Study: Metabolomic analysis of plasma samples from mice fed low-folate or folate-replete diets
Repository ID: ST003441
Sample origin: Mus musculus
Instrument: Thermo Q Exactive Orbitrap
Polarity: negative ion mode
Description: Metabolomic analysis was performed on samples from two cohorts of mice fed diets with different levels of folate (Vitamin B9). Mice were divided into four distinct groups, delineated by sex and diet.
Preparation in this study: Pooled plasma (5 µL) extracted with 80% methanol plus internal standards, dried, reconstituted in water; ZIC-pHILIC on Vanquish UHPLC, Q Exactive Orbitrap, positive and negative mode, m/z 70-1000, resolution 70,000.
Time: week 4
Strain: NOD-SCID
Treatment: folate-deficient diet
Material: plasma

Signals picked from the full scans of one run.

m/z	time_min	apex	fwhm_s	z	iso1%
347.136	2.43	3.5e4	9	-	-
224.023	2.45	2.9e5	28	1	12
219.171	2.45	3.2e4	11	-	-
92.984	2.47	2.5e5	28	-	-
137.025	2.47	2.2e5	13	-	-
173.991	2.47	9.2e4	7	-	-
172.984	2.47	6.7e4	8	-	-
241.977	2.47	3.5e4	7	-	-
151.040	2.49	2.4e5	33	-	-
149.001	2.49	1.8e5	9	-	-
93.035	2.49	1.7e5	41	-	-
172.984	2.49	7.2e4	6	-	-
136.017	2.49	4.9e4	11	-	-
139.077	2.49	3.6e4	7	-	-
211.135	2.49	3.2e4	44	-	-
161.002	2.51	3.7e4	11	-	-
461.161	2.51	3.4e4	18	-	-
74.025	2.53	1.1e5	29	-	-
215.057	2.53	3.3e4	12	-	-
227.998	2.55	1.8e5	13	-	-
171.013	2.55	1.2e5	13	-	-
130.088	2.55	8.1e4	35	-	-
125.061	2.55	6.2e4	32	-	-
217.996	2.55	4.5e4	8	-	-
74.991	2.57	2.2e5	13	-	-
92.022	2.57	1.1e5	13	-	-
167.083	2.57	4.1e4	12	-	-
818.590	2.57	3.6e4	21	-	-
119.050	2.57	3.4e4	15	-	-
116.929	2.59	1.1e5	98	-	-
187.062	2.59	9.9e4	25	-	-
93.001	2.59	6.6e4	13	-	-
180.034	2.59	4.2e4	14	-	-
184.098	2.59	3.3e4	9	-	-
143.072	2.61	1.0e5	124	-	-
98.398	2.61	7.2e4	45	-	-
93.621	2.61	4.7e4	43	-	-
213.187	2.61	4.0e4	184	-	-
107.050	2.61	3.7e4	15	-	-
226.109	2.62	3.5e4	163	-	-
